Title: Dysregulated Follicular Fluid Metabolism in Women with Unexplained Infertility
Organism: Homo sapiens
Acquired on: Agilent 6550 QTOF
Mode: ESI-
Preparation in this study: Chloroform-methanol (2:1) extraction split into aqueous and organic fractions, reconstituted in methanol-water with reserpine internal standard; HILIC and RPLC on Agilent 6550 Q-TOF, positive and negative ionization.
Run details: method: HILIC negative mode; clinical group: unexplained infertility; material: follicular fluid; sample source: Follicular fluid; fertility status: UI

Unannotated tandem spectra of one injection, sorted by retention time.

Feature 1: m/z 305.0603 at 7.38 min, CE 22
large (15-100%): m/z 101.0217	113.0212	119.0309
small (0-15%): m/z 105.0130	107.0462	122.0567	125.0213	126.0554	128.0311	129.0160	129.0518	131.0311	133.0258	138.0506	140.9925	144.0318	149.0377	165.0158	173.0885	179.0492	195.0388	196.0030	199.0912	199.1651	217.0082	222.0216	244.9955	271.0939

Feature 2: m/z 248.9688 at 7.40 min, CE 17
large (15-100%): m/z 248.9685
small (0-15%): m/z 112.0379	120.0417	127.0186	137.8657	144.9824	149.0595	158.9854	162.0103	171.0961	174.0795	175.0280	177.1234	179.8587	190.0341	191.9974	207.0555	235.0075

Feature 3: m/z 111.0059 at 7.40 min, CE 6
large (15-100%): m/z 111.0072
small (0-15%): m/z 109.5391	111.1741

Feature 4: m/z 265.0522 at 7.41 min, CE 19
large (15-100%): m/z 111.0060
small (0-15%): m/z 112.0095	113.0122	134.0318

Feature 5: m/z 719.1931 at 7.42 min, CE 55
large (15-100%): m/z 101.0235	113.0248	119.0283	165.0202	166.0058	177.0538	180.9953	191.0697	221.0419	229.0070	254.9823	255.2147	267.8441	269.0415	340.9290	347.0161	364.9836	372.0139	377.0679	377.9936	422.9774	424.0092	427.4796	448.0072	512.9797	550.9565	559.2117	561.0656

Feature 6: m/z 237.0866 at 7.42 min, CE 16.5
large (15-100%): m/z 106.9742	117.9683	122.0300	135.9758	237.0841
small (0-15%): m/z 101.0272	108.0199	108.9892	118.9835	136.9942	138.9821	149.0597	174.9859	177.0122	180.0615	183.8690	193.0625	195.0830	196.9746	207.0292	207.0748	218.9811	222.0836	235.0747

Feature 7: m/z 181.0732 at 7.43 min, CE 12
large (15-100%): m/z 124.0120	181.0739
small (0-15%): m/z 124.1121	127.0775	128.0685	131.0283	138.0928	139.0806	140.0493	165.0433	166.0468	166.8565	167.0482

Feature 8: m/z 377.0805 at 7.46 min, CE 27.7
large (15-100%): m/z 101.0222	113.0214	119.0337	143.0337	144.0227	154.0921	161.0413	182.0732	221.0606	292.9799	343.1152
small (0-15%): m/z 131.0290	146.0480	163.0491	169.9816	179.0564	210.9764

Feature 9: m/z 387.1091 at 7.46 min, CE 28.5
large (15-100%): m/z 101.0217	102.0248	113.0222	119.0327	153.0085	179.0520	221.0628	302.0846
small (0-15%): m/z 100.0105	101.0067	111.0053	114.0251	120.0142	120.0315	129.0081	142.9632	143.0257	149.0382	151.9471	159.0279	161.0191	163.0578	181.0422	245.9605	326.9850	327.0612	342.0972	343.1238

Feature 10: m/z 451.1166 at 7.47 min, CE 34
large (15-100%): m/z 101.0205	103.0247	110.8953	112.9839	113.0191	119.0328	147.0048	155.0470	173.0231	233.0610	253.0388	253.0895	285.0717	309.9746	354.2078	394.0570	415.1297	430.9638
small (0-15%): m/z 108.0198	111.0053	120.0367	131.0329	134.0098	152.0287	221.0630	291.0818	335.0731	350.9911

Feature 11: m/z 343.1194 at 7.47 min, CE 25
large (15-100%): m/z 101.0210	113.0208	119.0330	161.0398	162.9960	163.0571	181.0423	191.0885	253.0339	309.1914	327.2166
small (0-15%): m/z 117.0382	120.0340	123.0744	130.9906	134.0595	143.0963	181.0612	195.0210	197.1204	235.0800	247.2017	248.9589	262.9855	265.2155	273.0722	297.1949	310.1997

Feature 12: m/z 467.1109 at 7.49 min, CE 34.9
large (15-100%): m/z 129.0165
small (0-15%): m/z 100.0119	101.0236	111.0040	113.0220	119.0298	126.9841	130.0191	141.0118	159.0200	165.0517	177.0354	195.0531	253.0821	259.1573	267.0476	288.9894	293.9795	297.9834	300.0232	313.0449	388.9999	399.0285	401.0919	431.0891

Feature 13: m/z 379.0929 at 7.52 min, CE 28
large (15-100%): m/z 101.0210	113.0180	119.0332	131.0332	143.0299	161.0418	179.0556	181.0655	221.0543	222.0628	343.0960	343.1282	344.1222
small (0-15%): m/z 161.0156	163.0550	260.9890	335.2790

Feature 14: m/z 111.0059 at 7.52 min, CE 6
large (15-100%): m/z 110.9908	111.0055
small (0-15%): m/z 111.1007

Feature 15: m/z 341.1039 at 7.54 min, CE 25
large (15-100%): m/z 101.0207	113.0218	119.0330	131.0303	181.0700	254.0417
small (0-15%): m/z 102.0233	114.0228	124.9983	127.8682	146.0777	157.0627	164.0599	175.0535	177.0055	180.0536	182.1448	195.0833	196.0375	209.0419	222.0369	253.0338	253.9979	255.0448	282.0935	282.9762	326.0957	327.2185

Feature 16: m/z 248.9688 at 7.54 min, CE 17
large (15-100%): m/z 248.9679
small (0-15%): m/z 101.0238	118.0449	127.0343	130.0389	160.0658	177.0446	205.0450	228.9912	230.9873

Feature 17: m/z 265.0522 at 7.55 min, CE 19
large (15-100%): m/z 111.0058
small (0-15%): m/z 112.0099	113.0124

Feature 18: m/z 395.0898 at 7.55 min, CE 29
large (15-100%): m/z 101.0209	113.0210	114.9989	116.0731	121.0283	129.0160	177.0369	181.0667	226.9863
small (0-15%): m/z 105.0776	111.0042	119.0143	124.0768	127.0499	128.9901	135.0248	141.0152	152.0329	178.8172	179.0521	186.1229	194.9849	221.0632	238.0470	238.1383	245.0004	318.9754	376.9731

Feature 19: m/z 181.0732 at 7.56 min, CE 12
large (15-100%): m/z 181.0725
small (0-15%): m/z 108.0175	111.0750	112.0017	122.9663	123.0049	124.0150	137.0228	138.0522	139.0111	140.0272	140.0454	147.8834	165.0337	166.0508	166.8646	167.0565

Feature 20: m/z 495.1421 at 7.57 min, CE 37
large (15-100%): m/z 101.0197	103.0389	113.0205	114.9990	115.0357	119.0295	123.0454	131.0298	135.0303	138.9903	151.0500	154.9928	159.0247	161.0336	167.0412	186.9982	197.0779	205.0703	228.9913	236.0473	270.0551	300.0215	301.0227	313.1073	315.0334	331.0719	368.2225	395.0590

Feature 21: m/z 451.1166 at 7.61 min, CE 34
large (15-100%): m/z 101.0215	111.0065	114.0190	115.0329	119.0313	143.0336	150.0241	283.2609	376.9681
small (0-15%): m/z 125.0056	178.0166	207.0649	253.0849

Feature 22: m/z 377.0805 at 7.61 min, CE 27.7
large (15-100%): m/z 101.0210	113.0239	119.0322	151.0387	179.0194	179.0470	180.0624	181.0660	240.9282	343.1088
small (0-15%): m/z 109.0270	114.0352	120.0340	134.0153	143.0298	150.0149	178.0061	222.0629	254.9983	288.8820	333.0829

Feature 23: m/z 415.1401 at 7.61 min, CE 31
large (15-100%): m/z 101.0208	106.0293	111.0053	111.0417	113.0201	119.0300	131.0297	151.0748	151.9845	161.0412	183.0387	253.0888	297.0707	329.0879	330.0839
small (0-15%): m/z 108.0030	122.0298	132.0434	145.0443	173.0781	179.0564	205.0359	223.0550	233.0079	305.0819	313.0024	352.0547	369.9952

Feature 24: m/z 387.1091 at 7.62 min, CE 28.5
large (15-100%): m/z 101.0216	113.0217	119.0322	131.0323	161.0396	221.0619
small (0-15%): m/z 102.0235	102.9862	108.0154	109.0262	114.9998	115.0371	119.0154	125.0027	142.0903	148.9702	153.0105	159.0271	177.0169	179.0547	179.0797	181.0424	193.0511	215.0273	254.9896	263.0561	325.0430	345.0788

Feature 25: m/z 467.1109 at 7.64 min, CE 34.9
large (15-100%): m/z 100.0091	101.0209	111.0050	112.0066	119.0266	124.0131	129.0174	144.0355	159.0178	169.0111	177.0376	300.0189	301.0273
small (0-15%): m/z 108.0428	112.0375	135.9776	137.0195	158.0900	168.0081	185.1038	198.0160	220.0332	248.0283	271.0266	347.1128	403.0659	426.1920	431.3258

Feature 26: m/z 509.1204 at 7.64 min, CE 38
large (15-100%): m/z 101.0206	113.0218	149.0427
small (0-15%): m/z 102.0233	111.0056	112.9732	118.0285	119.0325	121.0277	131.0343	134.0353	141.0155	154.0412	161.0425	163.0263	166.0147	177.0123	188.0901	191.0471	193.0471	221.0582	221.0726	222.0578	295.0551	334.0693	353.0859	353.1056	473.1506

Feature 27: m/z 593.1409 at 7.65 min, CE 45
large (15-100%): m/z 145.0258	285.0337	286.0392	297.0700	325.0667	353.0599	383.0717
small (0-15%): m/z 101.0233	117.0314	143.0254	175.0374	231.0153	282.0480	284.0280	295.0572	296.0636	300.0179	307.0561	311.0493	323.0488	326.0684	354.0651	355.0700	365.0617	384.0723	385.0811	395.0733	473.1058

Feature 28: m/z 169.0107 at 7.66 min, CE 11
large (15-100%): m/z 107.0106	125.0214	134.8632	136.8599
small (0-15%): m/z 123.8674	124.0124	126.0272	132.8568	134.8347	136.8842	143.0216	169.0136

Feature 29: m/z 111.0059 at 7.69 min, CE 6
large (15-100%): m/z 111.0060

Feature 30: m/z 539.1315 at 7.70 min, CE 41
large (15-100%): m/z 101.0218	113.0214	119.0316	131.0308	161.0424	221.0630
small (0-15%): m/z 101.0585	105.0347	108.0387	114.0230	115.0365	124.0129	134.0246	143.0315	149.0395	152.0415	159.0996	179.0510	201.0370	203.0481	263.0787	323.0922	324.0763	325.0620	340.9713	381.0217	421.9828	458.0716
